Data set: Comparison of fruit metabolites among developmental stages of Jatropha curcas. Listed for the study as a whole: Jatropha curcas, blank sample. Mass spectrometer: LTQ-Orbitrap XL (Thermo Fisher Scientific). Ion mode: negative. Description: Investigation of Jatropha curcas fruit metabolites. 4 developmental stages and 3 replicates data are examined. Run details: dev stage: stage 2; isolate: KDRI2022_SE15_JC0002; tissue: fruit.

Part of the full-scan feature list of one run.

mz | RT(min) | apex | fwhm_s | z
889.591 | 5.56 | 1.1e5 | 9 | -
508.013 | 5.56 | 1.1e5 | 7 | -
1100.493 | 5.56 | 1.0e5 | 9 | -
434.812 | 5.59 | 8.2e5 | 7 | -
350.851 | 5.59 | 7.4e5 | 9 | -
518.774 | 5.59 | 6.3e5 | 7 | -
386.809 | 5.59 | 5.2e5 | 7 | -
974.532 | 5.59 | 4.7e5 | 12 | -
892.573 | 5.59 | 4.6e5 | 5 | -
976.535 | 5.59 | 4.2e5 | 5 | -
1060.496 | 5.59 | 4.1e5 | 5 | -
1058.496 | 5.59 | 3.6e5 | 5 | -
302.848 | 5.59 | 3.1e5 | 7 | -
128.962 | 5.59 | 1.8e5 | 9 | -
568.747 | 5.62 | 9.3e5 | 7 | -
266.890 | 5.62 | 6.3e5 | 7 | -
522.741 | 5.62 | 4.6e5 | 7 | -
182.929 | 5.62 | 4.2e5 | 7 | -
310.897 | 5.62 | 2.9e5 | 7 | -
226.936 | 5.62 | 2.8e5 | 7 | -
912.561 | 5.62 | 1.3e5 | 9 | -
438.068 | 5.62 | 1.3e5 | 9 | -
640.700 | 5.65 | 7.8e5 | 5 | -
370.833 | 5.65 | 2.7e5 | 7 | -
234.900 | 5.65 | 2.5e5 | 7 | -
506.765 | 5.65 | 1.9e5 | 7 | -
530.887 | 5.65 | 1.0e5 | 9 | -
662.765 | 5.68 | 9.5e5 | 5 | -
700.720 | 5.68 | 8.2e5 | 10 | -
360.994 | 5.68 | 7.2e5 | 5 | -
624.809 | 5.68 | 4.5e5 | 5 | -
798.698 | 5.68 | 3.8e5 | 5 | -
496.926 | 5.68 | 3.0e5 | 5 | -
400.112 | 5.68 | 2.5e5 | 10 | -
468.810 | 5.68 | 2.4e5 | 7 | -
332.877 | 5.68 | 2.3e5 | 9 | -
306.835 | 5.68 | 2.3e5 | 5 | -
309.023 | 5.68 | 2.0e5 | 7 | -
368.825 | 5.68 | 2.0e5 | 9 | -
566.786 | 5.68 | 1.8e5 | 5 | -
